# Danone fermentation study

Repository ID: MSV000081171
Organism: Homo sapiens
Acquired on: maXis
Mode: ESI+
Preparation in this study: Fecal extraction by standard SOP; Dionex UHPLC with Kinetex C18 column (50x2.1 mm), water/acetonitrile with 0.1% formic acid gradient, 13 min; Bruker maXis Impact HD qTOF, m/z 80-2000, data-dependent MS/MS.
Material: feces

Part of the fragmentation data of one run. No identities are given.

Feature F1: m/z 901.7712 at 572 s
81.047 | 2 / 87.060 | 13 / 99.099 | 3 / 101.116 | 2 / 200.160 | 2 / 203.165 | 3 / 233.219 | 2 / 255.204 | 2 / 287.250 | 2 / 337.169 | 3 / 505.434 | 3 / 850.245 | 2 / 878.761 | 7 / 879.264 | 6 / 879.767 | 3 / 897.786 | 2 / 899.146 | 2 / 899.293 | 26 / 899.443 | 4 / 899.792 | 25 / 900.094 | 2 / 901.770 | 100

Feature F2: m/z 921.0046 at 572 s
99.118 | 45 / 101.135 | 51 / 115.118 | 42 / 117.136 | 100 / 157.182 | 49 / 175.200 | 94 / 186.196 | 39 / 215.227 | 62 / 233.264 | 51 / 244.259 | 68 / 273.291 | 70 / 302.323 | 69 / 331.355 | 48 / 505.524 | 38 / 563.589 | 46 / 621.655 | 51 / 679.718 | 47 / 737.781 | 45 / 795.844 | 37 / 916.970 | 56 / 917.472 | 81 / 917.975 | 56

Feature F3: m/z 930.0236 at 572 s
99.117 | 7 / 115.120 | 9 / 117.134 | 17 / 175.197 | 14 / 389.397 | 14 / 447.465 | 19 / 505.525 | 19 / 563.592 | 21 / 621.654 | 28 / 622.658 | 8 / 677.694 | 8 / 679.718 | 24 / 680.718 | 12 / 737.781 | 26 / 738.783 | 9 / 795.844 | 20 / 853.918 | 14 / 911.975 | 8 / 927.041 | 9 / 927.543 | 7 / 928.039 | 8 / 930.023 | 100

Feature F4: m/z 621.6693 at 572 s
81.061 | 65 / 99.117 | 44 / 101.134 | 49 / 117.135 | 93 / 175.198 | 89 / 186.193 | 80 / 247.925 | 100 / 248.257 | 42 / 273.294 | 84 / 302.324 | 43 / 306.323 | 41 / 389.405 | 42 / 409.423 | 61 / 438.455 | 89 / 447.463 | 95 / 467.484 | 50 / 496.517 | 65 / 505.529 | 65 / 563.583 | 60 / 618.984 | 46 / 619.604 | 90 / 619.663 | 45

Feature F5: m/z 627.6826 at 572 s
81.061 | 48 / 99.118 | 59 / 117.135 | 91 / 175.199 | 35 / 186.196 | 89 / 215.228 | 53 / 233.261 | 41 / 247.929 | 63 / 273.291 | 42 / 302.324 | 55 / 306.321 | 55 / 380.389 | 36 / 389.399 | 54 / 409.423 | 75 / 438.458 | 37 / 447.461 | 70 / 505.522 | 53 / 506.527 | 34 / 563.589 | 56 / 621.656 | 100 / 625.742 | 50 / 627.687 | 34

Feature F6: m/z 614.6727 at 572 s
81.063 | 34 / 87.077 | 35 / 99.119 | 28 / 101.135 | 24 / 108.127 | 100 / 115.119 | 29 / 117.136 | 78 / 137.159 | 75 / 166.191 | 34 / 175.201 | 76 / 186.195 | 27 / 195.879 | 20 / 196.218 | 24 / 215.230 | 42 / 233.264 | 43 / 244.257 | 22 / 389.401 | 32 / 447.462 | 29 / 505.529 | 23 / 563.587 | 30 / 611.624 | 24 / 612.654 | 21

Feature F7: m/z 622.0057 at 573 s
81.062 | 75 / 99.117 | 60 / 117.136 | 100 / 157.181 | 49 / 175.200 | 60 / 186.195 | 80 / 215.228 | 85 / 233.260 | 54 / 244.262 | 45 / 247.925 | 91 / 267.281 | 95 / 273.289 | 68 / 302.325 | 45 / 380.394 | 37 / 409.421 | 65 / 438.458 | 59 / 438.954 | 35 / 447.464 | 57 / 467.488 | 44 / 496.520 | 38 / 619.314 | 40 / 619.609 | 92

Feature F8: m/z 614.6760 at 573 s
87.077 | 31 / 99.119 | 48 / 101.135 | 38 / 108.127 | 100 / 115.119 | 53 / 117.134 | 84 / 137.159 | 42 / 157.185 | 31 / 166.191 | 65 / 175.199 | 73 / 186.197 | 27 / 195.875 | 23 / 196.213 | 25 / 215.235 | 40 / 233.264 | 29 / 234.926 | 40 / 244.258 | 39 / 291.326 | 22 / 389.400 | 24 / 447.460 | 34 / 563.586 | 26 / 612.635 | 39

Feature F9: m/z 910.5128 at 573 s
79.096 | 11 / 87.077 | 20 / 99.118 | 21 / 101.135 | 16 / 108.127 | 36 / 115.120 | 21 / 117.135 | 90 / 137.161 | 24 / 157.184 | 29 / 159.200 | 18 / 175.199 | 100 / 204.233 | 29 / 224.254 | 13 / 233.264 | 86 / 234.269 | 11 / 262.297 | 35 / 291.326 | 38 / 320.360 | 16 / 349.394 | 23 / 367.409 | 14 / 425.470 | 15 / 465.518 | 12

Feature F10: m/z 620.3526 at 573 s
81.062 | 89 / 99.119 | 100 / 117.135 | 95 / 175.203 | 75 / 186.196 | 60 / 215.229 | 60 / 244.259 | 50 / 247.925 | 64 / 273.288 | 51 / 291.331 | 37 / 302.324 | 38 / 331.343 | 42 / 380.391 | 56 / 389.399 | 51 / 409.420 | 80 / 438.458 | 63 / 447.465 | 80 / 467.484 | 62 / 496.518 | 36 / 505.531 | 65 / 563.592 | 44 / 616.768 | 56

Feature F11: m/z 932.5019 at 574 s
99.117 | 1 / 101.136 | 1 / 117.136 | 1 / 175.200 | 2 / 389.397 | 1 / 447.464 | 1 / 505.526 | 2 / 563.591 | 3 / 621.653 | 2 / 679.722 | 2 / 680.730 | 1 / 737.782 | 2 / 738.790 | 1 / 795.846 | 2 / 853.914 | 1 / 911.978 | 1 / 928.518 | 1 / 929.024 | 1 / 929.523 | 16 / 930.024 | 18 / 930.526 | 10 / 932.503 | 100

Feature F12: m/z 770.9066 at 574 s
87.078 | 17 / 107.128 | 6 / 117.135 | 14 / 175.198 | 6 / 243.754 | 7 / 273.289 | 6 / 279.305 | 7 / 318.019 | 8 / 331.359 | 6 / 560.765 | 8 / 561.772 | 7 / 572.756 | 37 / 573.762 | 33 / 574.777 | 16 / 575.788 | 7 / 590.777 | 83 / 591.777 | 37 / 592.777 | 7 / 752.890 | 100 / 753.897 | 28 / 754.895 | 8 / 770.900 | 12

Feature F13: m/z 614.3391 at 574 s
81.062 | 33 / 87.077 | 45 / 99.117 | 20 / 101.134 | 21 / 108.127 | 55 / 115.119 | 27 / 117.135 | 100 / 137.155 | 34 / 157.184 | 26 / 166.193 | 55 / 175.201 | 64 / 186.194 | 30 / 195.883 | 31 / 215.231 | 31 / 233.268 | 51 / 235.254 | 19 / 244.262 | 25 / 291.331 | 19 / 389.401 | 24 / 447.466 | 31 / 505.534 | 19 / 563.584 | 23

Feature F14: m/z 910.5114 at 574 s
87.077 | 33 / 99.118 | 61 / 101.134 | 41 / 108.127 | 30 / 115.120 | 58 / 117.136 | 93 / 137.159 | 35 / 157.183 | 42 / 159.199 | 27 / 166.191 | 25 / 175.199 | 100 / 195.221 | 17 / 204.230 | 30 / 224.259 | 17 / 233.265 | 81 / 253.287 | 13 / 262.298 | 49 / 291.327 | 45 / 320.359 | 21 / 349.388 | 22 / 378.424 | 13 / 541.601 | 18

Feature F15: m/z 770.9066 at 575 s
81.100 | 7 / 87.078 | 20 / 101.136 | 7 / 108.126 | 11 / 115.117 | 9 / 117.136 | 20 / 175.199 | 6 / 186.191 | 6 / 189.235 | 6 / 560.752 | 7 / 572.761 | 38 / 573.753 | 18 / 574.769 | 7 / 590.683 | 11 / 590.776 | 97 / 591.781 | 37 / 608.784 | 9 / 752.893 | 100 / 753.892 | 62 / 754.900 | 18 / 767.880 | 9 / 768.848 | 7

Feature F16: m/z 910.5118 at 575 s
87.077 | 29 / 99.117 | 37 / 101.135 | 44 / 108.128 | 60 / 115.119 | 45 / 117.136 | 100 / 118.139 | 17 / 137.160 | 21 / 157.181 | 23 / 159.197 | 20 / 166.191 | 12 / 175.199 | 89 / 195.226 | 13 / 204.233 | 23 / 215.247 | 14 / 233.263 | 60 / 262.298 | 34 / 291.328 | 52 / 291.825 | 12 / 320.361 | 15 / 349.391 | 27 / 407.455 | 14

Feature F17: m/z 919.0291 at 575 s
87.077 | 35 / 99.118 | 52 / 117.136 | 100 / 157.182 | 35 / 175.199 | 72 / 215.226 | 46 / 233.263 | 51 / 244.259 | 64 / 273.291 | 55 / 302.323 | 53 / 331.356 | 38 / 389.402 | 50 / 447.465 | 50 / 505.531 | 54 / 563.590 | 56 / 621.656 | 59 / 679.719 | 72 / 737.784 | 64 / 795.845 | 55 / 853.909 | 39 / 916.969 | 39 / 917.467 | 38

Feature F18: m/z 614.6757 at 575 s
81.063 | 36 / 87.077 | 30 / 99.118 | 25 / 101.134 | 21 / 108.127 | 93 / 115.116 | 33 / 117.135 | 100 / 137.160 | 49 / 157.182 | 31 / 159.202 | 18 / 166.192 | 19 / 175.198 | 45 / 195.223 | 25 / 195.881 | 18 / 204.233 | 18 / 215.226 | 29 / 233.264 | 66 / 244.262 | 16 / 389.398 | 30 / 447.467 | 36 / 563.591 | 34 / 611.615 | 25

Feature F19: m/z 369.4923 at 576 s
83.114 | 14 / 95.121 | 36 / 107.128 | 16 / 121.148 | 30 / 122.149 | 11 / 123.164 | 19 / 133.152 | 18 / 135.169 | 35 / 147.173 | 100 / 149.191 | 38 / 161.194 | 61 / 163.207 | 13 / 175.218 | 44 / 189.235 | 22 / 203.252 | 12 / 215.264 | 38 / 217.273 | 11 / 229.284 | 13 / 243.305 | 23 / 244.305 | 18 / 257.324 | 18 / 367.281 | 37

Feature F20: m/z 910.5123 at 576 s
87.077 | 24 / 99.118 | 21 / 101.134 | 25 / 108.127 | 21 / 115.118 | 29 / 117.135 | 84 / 137.158 | 15 / 157.182 | 42 / 159.199 | 12 / 166.192 | 14 / 175.198 | 100 / 204.231 | 15 / 233.265 | 60 / 234.268 | 12 / 262.296 | 33 / 262.798 | 13 / 291.328 | 52 / 291.830 | 14 / 320.363 | 19 / 349.391 | 32 / 407.455 | 12 / 425.472 | 15

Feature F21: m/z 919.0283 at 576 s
99.118 | 47 / 101.133 | 36 / 117.136 | 100 / 157.181 | 51 / 175.199 | 82 / 186.195 | 39 / 215.228 | 44 / 233.264 | 42 / 244.259 | 59 / 273.291 | 62 / 302.324 | 62 / 331.354 | 39 / 360.385 | 37 / 389.402 | 56 / 447.464 | 52 / 505.527 | 68 / 563.593 | 53 / 621.653 | 75 / 679.717 | 62 / 737.784 | 66 / 795.847 | 44 / 853.916 | 48

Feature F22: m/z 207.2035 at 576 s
83.093 | 7 / 105.072 | 1 / 124.134 | 16 / 125.122 | 3 / 148.144 | 17 / 149.148 | 1 / 165.176 | 61 / 166.163 | 16 / 167.167 | 3 / 207.203 | 100

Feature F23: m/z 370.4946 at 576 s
81.099 | 22 / 95.122 | 63 / 105.107 | 15 / 119.132 | 26 / 133.154 | 30 / 135.166 | 60 / 137.184 | 26 / 147.171 | 91 / 148.176 | 16 / 149.188 | 30 / 159.172 | 14 / 161.194 | 100 / 162.200 | 16 / 173.194 | 20 / 175.216 | 51 / 187.219 | 26 / 189.238 | 18 / 203.260 | 23 / 215.256 | 18 / 217.271 | 16 / 243.306 | 37 / 244.307 | 17

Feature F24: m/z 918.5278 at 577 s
87.077 | 39 / 99.118 | 41 / 101.135 | 54 / 117.135 | 100 / 157.182 | 35 / 175.199 | 79 / 186.196 | 43 / 215.230 | 43 / 233.264 | 63 / 244.259 | 65 / 273.291 | 64 / 302.325 | 67 / 331.354 | 38 / 389.401 | 46 / 447.463 | 53 / 505.531 | 58 / 563.592 | 59 / 621.657 | 68 / 679.723 | 56 / 737.783 | 63 / 795.847 | 52 / 853.911 | 32

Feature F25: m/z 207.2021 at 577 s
83.092 | 11 / 84.077 | 4 / 124.073 | 2 / 124.134 | 10 / 148.144 | 27 / 149.142 | 3 / 150.121 | 3 / 165.132 | 2 / 165.176 | 95 / 166.160 | 17 / 166.189 | 4 / 207.202 | 100

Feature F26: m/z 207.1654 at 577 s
83.076 | 9 / 121.008 | 1 / 124.108 | 4 / 125.095 | 2 / 148.114 | 15 / 149.114 | 2 / 150.094 | 2 / 164.153 | 2 / 165.144 | 56 / 166.129 | 12 / 166.149 | 5 / 167.130 | 2 / 207.163 | 100

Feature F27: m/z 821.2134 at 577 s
99.100 | 9 / 101.115 | 5 / 157.154 | 17 / 203.226 | 5 / 206.179 | 5 / 264.240 | 13 / 293.258 | 5 / 331.280 | 5 / 487.423 | 6 / 765.006 | 6 / 797.632 | 5 / 797.707 | 7 / 798.201 | 12 / 817.066 | 6 / 817.197 | 7 / 817.772 | 5 / 817.834 | 6 / 818.243 | 28 / 818.740 | 28 / 819.223 | 7 / 819.268 | 7 / 821.217 | 100

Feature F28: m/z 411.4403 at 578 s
84.106 | 5 / 93.086 | 3 / 97.080 | 3 / 107.106 | 7 / 121.087 | 3 / 129.097 | 4 / 145.128 | 4 / 155.117 | 4 / 161.133 | 4 / 167.133 | 4 / 169.135 | 3 / 173.162 | 4 / 175.065 | 3 / 175.144 | 4 / 183.137 | 4 / 229.205 | 4 / 256.309 | 3 / 275.329 | 4 / 313.310 | 3 / 344.394 | 3 / 381.015 | 3 / 411.439 | 100

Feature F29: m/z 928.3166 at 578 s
87.061 | 70 / 99.099 | 59 / 101.114 | 20 / 117.115 | 29 / 157.152 | 24 / 389.324 | 36 / 447.377 | 54 / 505.428 | 57 / 506.435 | 23 / 563.484 | 89 / 621.537 | 41 / 622.535 | 38 / 679.590 | 92 / 680.586 | 25 / 737.643 | 56 / 795.695 | 62 / 853.739 | 39 / 907.795 | 30 / 908.287 | 32 / 911.807 | 35 / 925.852 | 27 / 928.318 | 100

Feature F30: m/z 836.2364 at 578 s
99.098 | 10 / 117.112 | 10 / 157.152 | 14 / 175.165 | 8 / 186.160 | 11 / 200.166 | 7 / 215.208 | 6 / 229.187 | 10 / 265.795 | 6 / 291.264 | 6 / 305.941 | 6 / 641.551 | 11 / 704.038 | 7 / 777.678 | 6 / 783.338 | 6 / 784.021 | 16 / 784.696 | 6 / 832.791 | 7 / 833.260 | 23 / 833.764 | 25 / 834.272 | 21 / 836.236 | 100

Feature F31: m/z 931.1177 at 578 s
87.043 | 10 / 99.081 | 4 / 117.090 | 8 / 157.121 | 5 / 389.250 | 6 / 447.291 | 10 / 505.334 | 10 / 563.378 | 11 / 621.419 | 9 / 679.462 | 10 / 737.503 | 11 / 738.504 | 5 / 795.544 | 7 / 853.590 | 4 / 907.611 | 8 / 908.124 | 6 / 908.618 | 6 / 927.691 | 4 / 928.144 | 23 / 928.646 | 19 / 929.163 | 55 / 931.123 | 100

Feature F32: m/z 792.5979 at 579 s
81.033 | 1 / 87.044 | 2 / 93.068 | 1 / 184.076 | 1 / 186.131 | 1 / 273.169 | 1 / 295.828 | 1 / 365.124 | 1 / 376.321 | 1 / 482.307 | 2 / 503.279 | 1 / 610.576 | 1 / 624.462 | 1 / 629.084 | 1 / 630.553 | 1 / 643.432 | 1 / 747.476 | 1 / 788.540 | 1 / 789.565 | 2 / 789.635 | 1 / 790.558 | 1 / 792.595 | 100

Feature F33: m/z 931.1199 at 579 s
87.043 | 11 / 101.096 | 4 / 117.091 | 7 / 389.254 | 4 / 447.295 | 3 / 505.332 | 6 / 563.372 | 6 / 564.385 | 3 / 621.417 | 5 / 679.467 | 4 / 737.500 | 4 / 792.604 | 3 / 795.544 | 3 / 853.580 | 5 / 907.615 | 9 / 908.121 | 10 / 908.622 | 5 / 927.687 | 3 / 928.144 | 22 / 928.651 | 24 / 929.165 | 37 / 931.122 | 100

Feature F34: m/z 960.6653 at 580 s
101.098 | 3 / 117.092 | 6 / 157.103 | 3 / 337.104 | 3 / 389.246 | 3 / 447.286 | 4 / 563.385 | 4 / 619.395 | 3 / 621.419 | 3 / 737.502 | 6 / 792.598 | 37 / 793.540 | 3 / 793.597 | 17 / 795.538 | 3 / 795.576 | 3 / 853.590 | 3 / 956.219 | 3 / 957.190 | 5 / 957.683 | 10 / 958.180 | 16 / 958.685 | 23 / 960.670 | 100

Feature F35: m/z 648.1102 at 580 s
81.031 | 3 / 115.075 | 4 / 117.092 | 5 / 157.107 | 5 / 175.135 | 4 / 186.125 | 11 / 206.139 | 3 / 247.828 | 3 / 267.182 | 3 / 305.873 | 3 / 306.217 | 3 / 337.107 | 64 / 338.110 | 9 / 342.226 | 4 / 389.250 | 4 / 447.294 | 4 / 505.335 | 7 / 554.363 | 3 / 621.418 | 3 / 646.123 | 3 / 646.465 | 6 / 648.109 | 100

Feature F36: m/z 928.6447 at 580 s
87.044 | 100 / 99.081 | 12 / 115.074 | 13 / 117.090 | 17 / 203.126 | 17 / 261.169 | 16 / 337.100 | 14 / 505.332 | 15 / 563.386 | 23 / 621.415 | 19 / 622.421 | 10 / 679.465 | 27 / 737.503 | 13 / 738.497 | 11 / 884.619 | 10 / 907.614 | 36 / 908.123 | 29 / 908.615 | 26 / 925.665 | 14 / 926.167 | 30 / 926.674 | 16 / 928.645 | 100

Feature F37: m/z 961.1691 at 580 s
87.043 | 2 / 99.079 | 3 / 117.093 | 2 / 186.128 | 2 / 291.220 | 2 / 337.108 | 3 / 679.466 | 3 / 737.476 | 2 / 738.514 | 3 / 792.589 | 10 / 793.600 | 7 / 853.587 | 2 / 911.637 | 2 / 957.169 | 4 / 957.673 | 7 / 958.197 | 15 / 958.331 | 3 / 958.687 | 12 / 959.188 | 9 / 959.564 | 2 / 959.666 | 32 / 961.172 | 100

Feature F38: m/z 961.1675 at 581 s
117.090 | 2 / 244.166 | 2 / 302.208 | 2 / 337.107 | 1 / 365.135 | 1 / 389.245 | 1 / 563.387 | 3 / 621.417 | 2 / 679.459 | 2 / 680.455 | 2 / 735.484 | 2 / 792.599 | 10 / 793.602 | 2 / 795.546 | 3 / 911.636 | 2 / 957.185 | 3 / 957.679 | 4 / 958.191 | 15 / 958.694 | 15 / 959.195 | 9 / 959.660 | 30 / 961.170 | 100

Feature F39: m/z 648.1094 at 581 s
99.081 | 3 / 115.074 | 6 / 186.122 | 3 / 248.164 | 3 / 266.843 | 3 / 306.209 | 3 / 331.207 | 4 / 337.105 | 40 / 338.111 | 7 / 351.236 | 3 / 389.248 | 3 / 445.282 | 4 / 447.294 | 5 / 467.303 | 3 / 505.329 | 4 / 545.365 | 3 / 563.382 | 7 / 621.425 | 5 / 641.461 | 2 / 645.768 | 3 / 646.446 | 3 / 648.109 | 100

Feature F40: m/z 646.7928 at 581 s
81.031 | 17 / 99.080 | 9 / 117.090 | 12 / 175.133 | 8 / 186.126 | 25 / 215.145 | 8 / 233.181 | 8 / 244.169 | 16 / 247.822 | 8 / 267.177 | 16 / 273.167 | 8 / 286.859 | 8 / 302.206 | 8 / 305.879 | 9 / 337.105 | 100 / 447.297 | 16 / 467.308 | 9 / 505.328 | 10 / 563.380 | 12 / 621.423 | 12 / 641.441 | 8 / 646.789 | 25

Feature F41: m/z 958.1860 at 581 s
87.045 | 9 / 101.069 | 9 / 117.090 | 20 / 157.105 | 15 / 175.131 | 17 / 235.162 | 8 / 365.139 | 9 / 389.265 | 12 / 447.296 | 17 / 505.336 | 14 / 563.370 | 11 / 621.420 | 24 / 679.450 | 13 / 737.510 | 15 / 792.594 | 20 / 793.614 | 10 / 853.592 | 18 / 854.595 | 11 / 911.621 | 10 / 955.703 | 12 / 956.219 | 9 / 958.195 | 100

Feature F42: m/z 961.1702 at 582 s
87.044 | 1 / 244.163 | 1 / 331.229 | 1 / 337.098 | 1 / 389.259 | 2 / 505.337 | 1 / 563.375 | 3 / 621.417 | 3 / 679.458 | 2 / 680.468 | 2 / 737.504 | 3 / 738.502 | 1 / 795.544 | 1 / 854.601 | 1 / 911.625 | 2 / 957.181 | 2 / 957.681 | 4 / 958.191 | 8 / 958.692 | 12 / 959.189 | 7 / 959.656 | 24 / 961.169 | 100

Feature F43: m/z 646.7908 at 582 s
81.031 | 25 / 99.080 | 25 / 117.091 | 16 / 175.130 | 18 / 186.126 | 12 / 215.145 | 11 / 233.175 | 9 / 244.170 | 10 / 247.831 | 16 / 267.178 | 10 / 273.190 | 10 / 305.871 | 15 / 337.104 | 100 / 363.245 | 11 / 389.251 | 12 / 409.274 | 9 / 445.285 | 10 / 447.296 | 22 / 505.337 | 16 / 609.421 | 10 / 621.420 | 13 / 646.790 | 14

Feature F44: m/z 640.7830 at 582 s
81.032 | 55 / 115.074 | 40 / 117.092 | 100 / 175.135 | 36 / 186.125 | 39 / 215.144 | 33 / 233.176 | 40 / 244.166 | 29 / 267.182 | 37 / 273.191 | 28 / 302.213 | 36 / 325.202 | 63 / 331.219 | 31 / 337.106 | 49 / 438.293 | 59 / 447.292 | 60 / 467.302 | 34 / 563.376 | 29 / 637.435 | 34 / 638.095 | 76 / 638.428 | 96 / 638.771 | 71

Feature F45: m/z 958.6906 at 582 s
117.090 | 10 / 175.131 | 14 / 365.135 | 13 / 389.243 | 11 / 447.290 | 16 / 448.293 | 12 / 505.335 | 21 / 563.375 | 22 / 619.400 | 10 / 621.421 | 13 / 622.422 | 10 / 679.462 | 20 / 680.469 | 11 / 737.487 | 16 / 793.605 | 11 / 795.548 | 23 / 853.595 | 18 / 911.626 | 16 / 955.721 | 12 / 957.150 | 16 / 957.180 | 17 / 958.692 | 100

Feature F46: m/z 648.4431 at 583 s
99.081 | 3 / 101.095 | 3 / 117.091 | 6 / 175.134 | 4 / 186.121 | 3 / 215.143 | 3 / 233.175 | 3 / 244.170 | 2 / 247.828 | 3 / 267.179 | 3 / 286.859 | 2 / 305.874 | 3 / 306.204 | 2 / 325.219 | 2 / 337.106 | 26 / 338.111 | 4 / 438.295 | 2 / 447.294 | 4 / 563.381 | 2 / 646.456 | 3 / 646.796 | 3 / 648.443 | 100

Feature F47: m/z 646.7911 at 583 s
81.031 | 29 / 99.081 | 19 / 115.076 | 25 / 117.090 | 37 / 186.123 | 17 / 247.835 | 19 / 267.183 | 35 / 302.207 | 25 / 305.874 | 22 / 325.222 | 26 / 337.104 | 100 / 389.250 | 39 / 409.270 | 26 / 445.278 | 20 / 447.293 | 32 / 467.313 | 18 / 505.339 | 67 / 563.376 | 27 / 621.422 | 36 / 622.428 | 19 / 641.117 | 22 / 646.786 | 42

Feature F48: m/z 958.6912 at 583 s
99.079 | 8 / 117.089 | 6 / 175.134 | 11 / 186.122 | 9 / 389.250 | 12 / 447.294 | 11 / 505.339 | 8 / 563.379 | 13 / 564.370 | 7 / 621.411 | 11 / 679.463 | 17 / 737.503 | 16 / 738.509 | 8 / 795.544 | 13 / 796.543 | 9 / 853.583 | 11 / 854.586 | 6 / 911.627 | 11 / 955.760 | 6 / 956.209 | 8 / 957.174 | 14 / 958.693 | 100

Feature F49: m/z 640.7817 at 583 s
81.031 | 78 / 99.079 | 38 / 117.090 | 57 / 186.122 | 30 / 215.146 | 30 / 244.162 | 32 / 247.828 | 44 / 267.176 | 40 / 273.189 | 31 / 313.199 | 38 / 325.195 | 33 / 380.250 | 36 / 389.254 | 51 / 438.293 | 50 / 447.293 | 50 / 467.311 | 58 / 505.336 | 33 / 563.383 | 56 / 621.422 | 48 / 638.092 | 100 / 638.429 | 82 / 638.754 | 65

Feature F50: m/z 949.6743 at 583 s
87.043 | 14 / 115.076 | 17 / 117.090 | 31 / 175.135 | 29 / 186.126 | 16 / 244.164 | 14 / 273.190 | 17 / 302.208 | 21 / 331.230 | 13 / 389.263 | 20 / 447.288 | 16 / 563.379 | 18 / 621.419 | 17 / 679.456 | 25 / 737.512 | 18 / 795.551 | 14 / 853.586 | 22 / 945.648 | 76 / 946.143 | 100 / 946.646 | 62 / 947.155 | 25 / 947.653 | 16

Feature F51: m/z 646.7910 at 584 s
81.032 | 23 / 99.080 | 27 / 117.091 | 57 / 175.133 | 33 / 186.124 | 36 / 215.143 | 38 / 233.177 | 27 / 267.178 | 24 / 273.187 | 31 / 305.874 | 37 / 325.222 | 42 / 337.105 | 100 / 364.247 | 26 / 389.260 | 27 / 409.263 | 25 / 438.287 | 28 / 467.307 | 24 / 496.330 | 25 / 505.334 | 25 / 563.376 | 48 / 621.420 | 31 / 646.790 | 33

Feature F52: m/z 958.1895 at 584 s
99.084 | 8 / 117.091 | 15 / 175.133 | 10 / 233.175 | 8 / 244.170 | 9 / 389.253 | 12 / 447.293 | 12 / 505.335 | 17 / 506.337 | 8 / 563.369 | 14 / 621.417 | 23 / 622.417 | 8 / 679.460 | 34 / 737.505 | 21 / 795.544 | 24 / 796.544 | 12 / 853.590 | 11 / 911.618 | 9 / 912.623 | 9 / 955.713 | 12 / 956.223 | 15 / 958.189 | 100

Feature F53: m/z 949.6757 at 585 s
87.043 | 22 / 99.080 | 30 / 101.095 | 27 / 117.091 | 60 / 175.133 | 49 / 215.146 | 26 / 233.177 | 34 / 244.168 | 29 / 273.189 | 40 / 302.204 | 26 / 331.233 | 22 / 447.295 | 30 / 505.339 | 31 / 563.378 | 25 / 621.421 | 22 / 679.460 | 27 / 737.503 | 26 / 795.542 | 37 / 945.650 | 89 / 946.144 | 100 / 946.652 | 48 / 947.137 | 24

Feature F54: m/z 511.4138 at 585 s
107.969 | 1 / 142.938 | 5 / 144.942 | 2 / 198.122 | 1 / 210.916 | 1 / 221.096 | 1 / 226.223 | 1 / 227.142 | 16 / 228.146 | 1 / 253.112 | 1 / 254.248 | 3 / 271.278 | 1 / 282.284 | 5 / 283.280 | 1 / 299.303 | 1 / 303.776 | 1 / 381.163 | 2 / 464.001 | 1 / 508.590 | 5 / 509.506 | 5 / 509.572 | 2 / 511.413 | 100

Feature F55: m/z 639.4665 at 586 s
81.032 | 38 / 87.044 | 28 / 101.097 | 28 / 117.091 | 51 / 157.123 | 30 / 186.124 | 41 / 215.146 | 40 / 233.174 | 32 / 247.827 | 46 / 248.163 | 43 / 267.178 | 37 / 273.187 | 61 / 337.105 | 26 / 380.249 | 46 / 389.250 | 61 / 438.290 | 51 / 447.291 | 100 / 467.309 | 47 / 496.333 | 41 / 505.336 | 42 / 563.379 | 34 / 621.417 | 34

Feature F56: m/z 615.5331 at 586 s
108.088 | 2 / 135.117 | 3 / 264.185 | 2 / 305.150 | 4 / 305.174 | 5 / 305.246 | 2 / 307.260 | 2 / 319.172 | 2 / 333.283 | 4 / 433.362 | 2 / 573.358 | 6 / 598.473 | 2 / 611.912 | 3 / 612.461 | 2 / 612.517 | 3 / 612.900 | 3 / 613.342 | 4 / 613.413 | 4 / 613.476 | 4 / 613.524 | 2 / 613.908 | 2 / 615.532 | 100

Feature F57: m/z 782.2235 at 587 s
87.044 | 51 / 101.071 | 45 / 175.134 | 46 / 331.236 | 50 / 438.290 | 98 / 447.298 | 44 / 467.312 | 56 / 467.815 | 64 / 505.337 | 58 / 525.350 | 86 / 554.363 | 69 / 592.424 | 46 / 615.535 | 91 / 616.540 | 49 / 679.469 | 43 / 737.508 | 69 / 778.535 | 49 / 779.509 | 73 / 779.599 | 45 / 779.890 | 95 / 780.598 | 69 / 782.224 | 100

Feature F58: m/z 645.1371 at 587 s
99.080 | 54 / 117.091 | 60 / 157.124 | 35 / 175.135 | 57 / 186.124 | 72 / 215.147 | 40 / 244.162 | 35 / 247.830 | 70 / 248.165 | 41 / 267.179 | 88 / 302.210 | 36 / 305.875 | 39 / 325.223 | 38 / 380.247 | 40 / 389.252 | 100 / 409.271 | 34 / 438.289 | 42 / 447.293 | 79 / 496.334 | 43 / 505.334 | 64 / 563.382 | 36 / 621.419 | 65

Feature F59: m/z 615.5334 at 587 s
81.032 | 2 / 87.046 | 2 / 253.845 | 1 / 301.183 | 2 / 302.184 | 2 / 305.258 | 1 / 311.310 | 1 / 329.210 | 3 / 333.278 | 5 / 334.196 | 1 / 512.339 | 1 / 611.906 | 2 / 612.402 | 4 / 612.418 | 4 / 612.465 | 2 / 612.904 | 2 / 613.200 | 2 / 613.353 | 3 / 613.420 | 3 / 613.478 | 5 / 613.940 | 1 / 615.533 | 100

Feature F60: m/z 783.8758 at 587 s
81.033 | 3 / 87.043 | 7 / 99.080 | 3 / 117.092 | 6 / 157.120 | 3 / 175.133 | 4 / 186.123 | 4 / 233.174 | 2 / 305.873 | 3 / 409.274 | 3 / 438.290 | 3 / 467.314 | 3 / 496.330 | 6 / 563.378 | 3 / 615.524 | 6 / 679.447 | 3 / 737.500 | 3 / 781.204 | 7 / 781.552 | 6 / 781.893 | 16 / 782.220 | 19 / 783.874 | 100

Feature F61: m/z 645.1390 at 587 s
117.091 | 69 / 157.123 | 56 / 186.124 | 52 / 215.147 | 50 / 244.167 | 68 / 247.830 | 78 / 248.164 | 54 / 267.178 | 82 / 273.190 | 45 / 305.873 | 63 / 380.246 | 73 / 389.251 | 84 / 409.267 | 61 / 438.291 | 87 / 447.292 | 100 / 467.311 | 59 / 467.811 | 44 / 496.328 | 67 / 496.834 | 49 / 505.335 | 82 / 563.382 | 90 / 621.422 | 72

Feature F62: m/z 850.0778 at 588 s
81.031 | 5 / 101.071 | 5 / 157.124 | 4 / 175.130 | 4 / 215.165 | 5 / 337.113 | 4 / 365.127 | 5 / 595.403 | 7 / 597.446 | 4 / 679.556 | 5 / 776.517 | 4 / 805.539 | 5 / 807.527 | 4 / 827.068 | 13 / 845.608 | 5 / 846.564 | 6 / 847.105 | 25 / 847.599 | 26 / 847.672 | 6 / 847.924 | 4 / 848.090 | 18 / 850.081 | 100

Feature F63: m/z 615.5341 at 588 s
87.046 | 4 / 117.090 | 1 / 166.127 | 1 / 274.325 | 1 / 279.123 | 1 / 301.179 | 2 / 302.179 | 2 / 305.249 | 2 / 333.203 | 2 / 333.277 | 3 / 345.272 | 1 / 485.300 | 1 / 573.365 | 1 / 611.890 | 3 / 612.390 | 5 / 612.559 | 1 / 612.919 | 1 / 613.347 | 1 / 613.388 | 1 / 613.427 | 2 / 613.475 | 10 / 615.534 | 100
